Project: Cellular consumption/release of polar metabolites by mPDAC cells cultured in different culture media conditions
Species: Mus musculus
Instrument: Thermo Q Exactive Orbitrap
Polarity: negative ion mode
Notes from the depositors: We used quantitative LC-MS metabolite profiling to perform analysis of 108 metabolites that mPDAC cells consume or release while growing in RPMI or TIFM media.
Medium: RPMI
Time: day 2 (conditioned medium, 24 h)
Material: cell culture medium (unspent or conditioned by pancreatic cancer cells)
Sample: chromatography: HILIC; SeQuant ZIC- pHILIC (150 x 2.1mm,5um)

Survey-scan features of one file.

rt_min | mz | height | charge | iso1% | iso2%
11.96 | 135.031 | 2.4e4 | - | - | -
11.96 | 262.965 | 2.3e4 | - | - | -
11.96 | 312.939 | 2.0e4 | - | - | -
11.98 | 425.084 | 1.7e5 | 1 | 19 | 10
11.98 | 135.946 | 1.7e5 | - | - | -
11.98 | 156.983 | 1.3e5 | - | - | -
11.98 | 234.961 | 4.1e4 | - | - | -
11.98 | 167.999 | 3.4e4 | - | - | -
11.98 | 361.964 | 3.1e4 | - | - | -
11.98 | 369.950 | 2.6e4 | - | - | -
11.98 | 116.026 | 2.3e4 | - | - | -
11.98 | 367.031 | 2.1e4 | - | - | -
11.98 | 127.949 | 2.1e4 | - | - | -
11.98 | 171.068 | 1.9e4 | - | - | -
12.00 | 311.171 | 3.8e4 | - | - | -
12.00 | 217.074 | 3.4e4 | - | - | -
12.00 | 294.908 | 2.9e4 | - | - | -
12.00 | 386.147 | 2.7e4 | - | - | -
12.00 | 439.942 | 2.1e4 | - | - | -
12.00 | 254.941 | 2.1e4 | - | - | -
12.02 | 368.062 | 3.3e4 | - | - | -
12.02 | 236.931 | 3.0e4 | - | - | -
12.02 | 115.922 | 2.1e4 | - | - | -
12.04 | 205.037 | 2.2e4 | - | - | -
12.04 | 253.886 | 2.1e4 | - | - | -
12.06 | 76.971 | 1.7e5 | - | - | -
12.06 | 94.994 | 4.1e4 | - | - | -
12.06 | 538.113 | 3.3e4 | - | - | -
12.06 | 424.030 | 3.0e4 | - | - | -
12.06 | 140.073 | 2.6e4 | - | - | -
12.06 | 285.124 | 2.3e4 | - | - | -
12.08 | 213.987 | 5.3e4 | - | - | -
12.08 | 614.104 | 3.1e4 | - | - | -
12.08 | 499.153 | 3.1e4 | - | - | -
12.08 | 692.082 | 2.6e4 | - | - | -
12.10 | 158.945 | 6.9e4 | - | - | -
12.12 | 350.097 | 5.6e4 | - | - | -
12.12 | 78.919 | 4.6e4 | - | - | -
12.12 | 118.999 | 2.6e4 | - | - | -
12.12 | 339.203 | 2.0e4 | - | - | -
